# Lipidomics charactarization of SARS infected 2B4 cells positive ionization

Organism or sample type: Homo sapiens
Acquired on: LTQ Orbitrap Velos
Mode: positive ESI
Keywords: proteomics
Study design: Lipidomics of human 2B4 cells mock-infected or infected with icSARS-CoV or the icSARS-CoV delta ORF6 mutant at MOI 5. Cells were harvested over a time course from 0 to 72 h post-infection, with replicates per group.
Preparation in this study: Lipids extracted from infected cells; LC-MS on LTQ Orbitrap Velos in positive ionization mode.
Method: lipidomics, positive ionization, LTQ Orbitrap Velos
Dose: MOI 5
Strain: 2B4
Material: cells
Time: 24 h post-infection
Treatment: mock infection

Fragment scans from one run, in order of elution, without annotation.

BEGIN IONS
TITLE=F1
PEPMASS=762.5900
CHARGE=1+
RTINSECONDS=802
184.013 100
185.029 28
186.017 11
378.225 3
577.513 53
621.539 4
719.466 3
727.354 6
744.442 6
745.467 16
END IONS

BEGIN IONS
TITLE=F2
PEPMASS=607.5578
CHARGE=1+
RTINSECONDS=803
265.258 3
266.211 4
267.239 2
279.284 3
304.350 3
305.345 3
352.177 50
353.216 67
365.253 3
366.253 3
427.294 3
495.303 3
533.469 2
537.327 3
547.278 4
551.329 20
552.226 2
561.275 13
563.457 2
571.290 3
572.335 15
577.383 14
578.129 5
579.338 11
580.199 2
589.350 32
590.393 100
591.309 5
END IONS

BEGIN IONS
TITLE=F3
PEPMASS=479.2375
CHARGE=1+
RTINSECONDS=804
195.066 5
212.977 12
227.009 16
228.064 17
283.090 9
285.278 6
361.201 7
363.267 5
379.307 5
381.201 5
385.124 5
397.213 5
405.219 33
409.073 9
419.259 9
423.182 28
433.295 26
435.284 5
443.267 16
444.305 7
447.332 9
449.317 8
451.340 8
461.167 100
462.229 37
463.090 9
470.151 6
470.901 6
END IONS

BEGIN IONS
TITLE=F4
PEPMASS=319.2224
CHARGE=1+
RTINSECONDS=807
151.121 2
221.096 17
237.185 2
249.101 100
263.102 7
273.183 3
291.189 12
301.168 26
END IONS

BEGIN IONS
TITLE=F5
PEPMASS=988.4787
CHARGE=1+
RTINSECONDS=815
493.267 19
519.326 19
737.473 4
803.471 17
926.707 3
927.813 13
928.674 95
953.548 3
970.602 7
971.641 100
END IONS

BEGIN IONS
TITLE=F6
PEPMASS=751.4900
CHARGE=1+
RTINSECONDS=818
361.222 4
362.239 5
364.211 28
365.223 25
387.254 11
388.267 14
390.264 21
391.251 20
392.350 3
393.323 3
610.517 7
691.463 100
721.258 7
733.536 22
734.456 82
735.164 4
END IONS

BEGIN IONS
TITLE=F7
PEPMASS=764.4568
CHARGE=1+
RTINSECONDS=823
156.933 23
183.984 4
229.028 4
271.064 42
385.069 12
403.195 3
457.270 2
499.253 4
517.288 3
579.503 3
613.250 3
623.493 14
687.403 5
704.456 16
729.366 100
746.379 3
747.493 42
END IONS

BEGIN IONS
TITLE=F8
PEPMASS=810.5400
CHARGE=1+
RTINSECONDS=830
184.001 5
749.554 10
750.538 93
792.687 8
793.539 100
END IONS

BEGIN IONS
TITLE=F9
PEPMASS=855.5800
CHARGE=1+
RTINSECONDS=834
291.187 3
335.235 2
793.580 4
794.608 24
795.555 84
796.284 2
837.599 100
838.553 96
839.538 2
END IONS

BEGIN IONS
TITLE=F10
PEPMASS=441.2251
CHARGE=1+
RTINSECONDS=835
119.060 100
133.037 7
145.052 9
171.038 4
243.062 18
315.159 5
321.104 49
321.711 2
367.185 11
381.307 4
385.205 4
395.245 4
397.215 8
403.252 3
405.260 4
422.307 4
423.306 41
424.317 24
432.810 3
END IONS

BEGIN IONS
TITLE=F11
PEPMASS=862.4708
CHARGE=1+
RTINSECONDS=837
130.119 22
132.047 22
134.008 23
136.852 22
169.024 23
184.073 100
184.841 23
207.997 40
348.149 23
410.132 24
571.369 26
695.429 24
823.626 33
857.260 24
END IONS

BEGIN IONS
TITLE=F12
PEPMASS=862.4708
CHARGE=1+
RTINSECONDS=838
651.631 2
677.618 8
726.562 2
775.563 3
827.461 100
828.446 2
844.529 9
845.563 8
END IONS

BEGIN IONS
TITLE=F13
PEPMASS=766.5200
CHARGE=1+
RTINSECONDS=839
625.565 12
705.661 8
706.533 69
748.753 7
749.518 100
750.190 4
END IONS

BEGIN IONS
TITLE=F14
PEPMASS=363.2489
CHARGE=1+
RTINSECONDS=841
233.130 4
263.135 5
293.148 26
303.217 100
307.092 3
331.191 14
345.165 9
END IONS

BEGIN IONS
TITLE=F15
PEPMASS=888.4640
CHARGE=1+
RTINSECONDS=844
209.044 2
419.254 9
493.234 100
569.291 9
703.352 44
737.283 26
777.392 65
870.662 4
871.438 12
END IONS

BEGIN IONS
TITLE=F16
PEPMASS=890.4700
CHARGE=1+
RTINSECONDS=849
419.170 3
420.228 9
421.298 7
493.236 36
494.232 69
495.245 49
569.298 4
570.375 5
571.405 5
703.339 6
704.398 18
705.392 50
738.195 13
739.351 32
777.433 2
778.415 22
779.406 100
803.592 2
827.612 3
846.556 3
855.528 17
871.849 2
872.603 17
873.431 25
890.477 7
END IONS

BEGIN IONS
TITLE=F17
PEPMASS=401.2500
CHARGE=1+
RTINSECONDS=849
199.037 9
200.027 6
201.018 8
299.154 24
300.153 54
301.143 100
383.215 2
END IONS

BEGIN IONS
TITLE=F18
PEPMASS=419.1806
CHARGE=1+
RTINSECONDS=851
107.010 11
120.095 5
135.012 100
265.224 7
267.163 7
288.279 16
289.284 5
304.250 8
317.187 15
325.257 12
337.173 5
345.226 28
347.192 5
348.265 11
349.234 34
359.297 6
361.244 5
362.272 5
363.151 42
373.236 14
374.298 5
375.371 11
383.214 67
391.283 8
400.305 14
401.252 93
402.221 40
410.688 8
END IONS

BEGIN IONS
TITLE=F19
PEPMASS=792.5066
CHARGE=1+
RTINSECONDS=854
184.027 6
606.562 2
607.547 12
651.541 39
705.490 3
748.906 3
749.512 100
750.226 3
END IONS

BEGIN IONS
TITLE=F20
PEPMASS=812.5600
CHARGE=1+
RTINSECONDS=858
291.194 2
292.202 2
627.574 2
750.567 2
751.584 4
752.554 13
793.782 3
794.595 100
795.523 93
796.163 4
END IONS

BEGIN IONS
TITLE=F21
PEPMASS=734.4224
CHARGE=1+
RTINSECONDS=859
183.994 100
185.007 3
493.308 5
549.467 7
674.474 3
699.382 2
704.407 3
716.303 12
717.433 92
END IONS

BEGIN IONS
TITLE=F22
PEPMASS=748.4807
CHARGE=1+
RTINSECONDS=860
91.054 2
93.070 2
105.069 2
119.085 3
184.073 100
185.077 11
186.077 6
266.283 3
364.259 7
385.272 19
END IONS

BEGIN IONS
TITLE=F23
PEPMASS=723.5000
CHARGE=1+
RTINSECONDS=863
662.549 5
663.490 34
705.704 15
706.481 100
707.267 3
END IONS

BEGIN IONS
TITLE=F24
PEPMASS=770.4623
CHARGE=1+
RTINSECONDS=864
184.035 19
628.601 10
629.599 36
710.530 10
727.559 5
751.941 8
752.583 100
753.564 44
END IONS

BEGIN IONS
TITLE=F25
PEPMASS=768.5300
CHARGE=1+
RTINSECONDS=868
90.063 22
91.064 5
121.064 17
122.067 7
131.069 12
133.085 100
134.089 33
135.090 6
147.080 13
148.082 8
149.095 8
150.098 4
165.090 17
166.093 4
175.094 4
177.112 19
178.116 6
184.073 81
191.106 8
247.205 32
248.208 31
249.211 8
273.223 4
291.231 47
292.234 39
293.237 18
614.606 3
690.626 3
END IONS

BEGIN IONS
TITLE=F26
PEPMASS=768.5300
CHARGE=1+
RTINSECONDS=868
627.550 15
707.499 3
708.501 11
750.539 18
751.502 100
752.226 4
END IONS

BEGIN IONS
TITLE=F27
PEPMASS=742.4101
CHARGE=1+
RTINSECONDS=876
184.082 4
341.193 1
601.531 14
602.148 1
605.434 1
623.232 1
651.379 1
682.517 1
683.513 4
686.399 1
689.432 1
696.374 1
698.445 1
706.441 1
707.463 2
712.470 1
724.247 3
725.339 6
742.420 100
END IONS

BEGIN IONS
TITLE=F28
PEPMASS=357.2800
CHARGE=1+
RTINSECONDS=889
227.091 58
228.111 83
339.373 16
340.231 100
END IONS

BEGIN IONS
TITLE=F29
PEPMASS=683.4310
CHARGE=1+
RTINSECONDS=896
429.080 10
624.391 4
666.445 9
667.425 100
END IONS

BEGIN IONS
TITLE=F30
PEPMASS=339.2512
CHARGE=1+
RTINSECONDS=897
151.068 3
241.094 2
247.187 3
265.165 8
269.084 24
275.237 2
279.146 3
282.123 7
283.130 19
293.166 6
295.155 5
297.129 5
303.206 30
311.163 4
320.174 2
321.191 100
322.258 4
323.164 4
324.174 2
END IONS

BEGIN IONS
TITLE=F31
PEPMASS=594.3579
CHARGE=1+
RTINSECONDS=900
559.401 1
575.760 1
576.423 3
577.345 10
594.361 100
END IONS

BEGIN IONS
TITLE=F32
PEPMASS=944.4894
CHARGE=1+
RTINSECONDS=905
327.194 3
475.343 2
493.238 6
569.344 3
623.292 4
643.290 5
705.550 3
741.410 5
759.419 7
777.414 15
793.589 3
815.469 3
909.482 14
926.846 7
927.500 100
928.483 3
END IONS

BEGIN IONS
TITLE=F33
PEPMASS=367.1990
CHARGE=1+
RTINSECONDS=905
233.150 9
261.145 47
269.127 12
279.155 2
297.122 100
303.228 9
315.132 6
331.223 74
339.205 7
367.199 71
END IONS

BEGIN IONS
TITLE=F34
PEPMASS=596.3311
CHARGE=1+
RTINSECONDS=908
184.073 100
END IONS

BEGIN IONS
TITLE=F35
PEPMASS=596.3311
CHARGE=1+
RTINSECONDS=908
184.019 100
END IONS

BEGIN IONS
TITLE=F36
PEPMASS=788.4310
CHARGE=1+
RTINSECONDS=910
183.986 36
184.959 2
375.167 2
393.167 4
419.186 9
603.533 13
619.310 3
659.336 3
677.361 33
753.382 100
END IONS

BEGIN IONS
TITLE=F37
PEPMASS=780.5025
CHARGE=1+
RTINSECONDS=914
191.029 3
235.039 17
247.133 5
255.080 3
273.147 2
279.070 7
291.161 20
299.139 3
305.162 2
317.191 3
323.091 4
335.183 11
367.111 3
637.321 5
719.512 4
720.506 40
745.499 3
762.481 5
763.496 100
END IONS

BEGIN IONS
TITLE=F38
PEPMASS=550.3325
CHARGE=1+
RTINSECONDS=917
265.137 6
409.239 1
445.328 1
463.060 1
506.232 2
507.234 11
514.554 1
515.348 2
532.433 5
533.328 32
534.017 1
541.487 10
550.331 100
END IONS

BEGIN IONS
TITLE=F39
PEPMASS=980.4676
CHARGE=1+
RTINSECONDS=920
227.025 12
493.259 100
511.278 32
737.162 8
777.436 97
778.161 3
795.386 59
962.549 6
963.578 12
END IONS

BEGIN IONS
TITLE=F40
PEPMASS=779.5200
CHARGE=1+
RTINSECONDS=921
191.063 3
235.051 11
247.130 4
279.136 4
291.271 13
317.286 2
323.084 3
335.234 6
367.152 3
387.310 2
392.276 3
393.283 3
637.388 4
716.423 4
719.503 100
762.459 72
763.495 25
END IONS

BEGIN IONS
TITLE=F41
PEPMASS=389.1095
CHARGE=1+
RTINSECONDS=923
101.062 5
123.079 9
140.921 6
173.059 8
177.129 7
187.112 11
200.807 7
263.829 7
270.283 7
276.101 7
288.288 12
302.700 7
311.953 6
315.227 18
317.935 6
333.125 10
333.160 12
334.276 7
351.204 96
352.209 44
353.202 100
371.301 8
END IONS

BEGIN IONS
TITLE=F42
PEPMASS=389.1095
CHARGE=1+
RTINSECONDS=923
137.002 5
203.187 5
221.171 7
287.204 8
288.232 9
289.202 5
296.321 7
297.049 27
304.237 6
305.195 6
307.223 5
315.127 23
317.238 10
319.145 7
329.297 7
332.182 11
333.116 66
342.168 8
343.221 9
347.231 8
351.175 33
352.188 19
353.188 59
361.281 15
370.249 21
371.191 100
372.219 24
380.735 7
END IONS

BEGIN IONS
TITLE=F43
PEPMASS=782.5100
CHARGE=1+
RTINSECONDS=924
184.003 14
191.082 4
235.040 19
236.048 10
237.033 4
247.145 6
248.174 4
279.067 7
280.108 5
291.177 21
292.172 17
293.182 6
317.250 3
318.206 3
323.060 4
335.219 9
336.208 11
337.202 5
599.552 7
627.540 7
638.408 6
639.366 6
641.523 5
722.494 7
723.512 46
747.413 3
764.487 54
765.499 100
END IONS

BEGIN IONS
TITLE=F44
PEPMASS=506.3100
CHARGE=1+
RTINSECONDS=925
265.138 7
325.030 4
407.180 9
408.247 4
469.396 2
471.309 3
487.379 2
488.381 18
489.320 100
END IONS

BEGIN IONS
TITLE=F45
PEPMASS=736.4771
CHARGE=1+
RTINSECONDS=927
191.028 3
235.065 12
247.162 4
279.086 6
291.180 17
299.146 2
323.119 3
335.201 9
367.134 2
593.315 5
675.516 3
676.488 26
718.802 5
719.499 100
END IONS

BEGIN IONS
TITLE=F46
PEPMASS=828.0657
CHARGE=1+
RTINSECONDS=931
339.964 42
453.996 100
628.592 3
809.898 3
811.007 48
811.708 3
END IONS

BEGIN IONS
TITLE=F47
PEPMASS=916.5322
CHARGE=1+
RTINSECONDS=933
194.965 6
219.121 4
235.113 7
238.996 10
247.123 14
255.097 5
273.162 5
279.128 5
283.033 53
289.246 7
291.188 57
299.230 8
309.171 3
317.214 9
323.151 3
327.044 21
335.200 30
343.166 8
371.086 7
387.283 3
415.141 6
459.292 6
503.284 4
513.339 3
547.283 3
773.404 10
898.490 5
899.553 100
END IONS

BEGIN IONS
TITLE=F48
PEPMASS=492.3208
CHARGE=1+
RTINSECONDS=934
363.298 8
364.305 2
419.247 3
421.352 21
422.324 13
436.255 10
455.445 3
456.341 4
474.366 14
475.347 100
483.799 11
END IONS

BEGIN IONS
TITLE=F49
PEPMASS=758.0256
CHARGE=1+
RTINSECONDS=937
183.998 45
339.953 100
573.507 3
603.485 3
656.969 2
696.704 2
697.660 2
698.507 4
739.573 5
740.655 17
741.513 8
END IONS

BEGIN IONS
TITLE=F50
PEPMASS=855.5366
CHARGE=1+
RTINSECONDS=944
296.164 22
310.182 12
340.201 22
384.247 19
428.262 14
440.338 23
471.331 22
472.302 13
484.370 37
515.324 19
528.393 48
544.410 11
559.327 14
572.421 32
616.462 40
632.427 11
660.492 16
676.471 16
704.511 100
707.433 16
720.531 21
721.448 24
735.496 13
748.558 23
764.533 60
792.621 11
837.572 13
838.560 15
END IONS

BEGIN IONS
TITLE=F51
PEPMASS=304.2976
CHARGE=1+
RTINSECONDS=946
106.101 2
122.058 22
161.201 2
212.222 100
213.271 5
215.209 3
242.138 3
248.192 5
256.282 32
285.146 3
286.284 15
287.208 15
END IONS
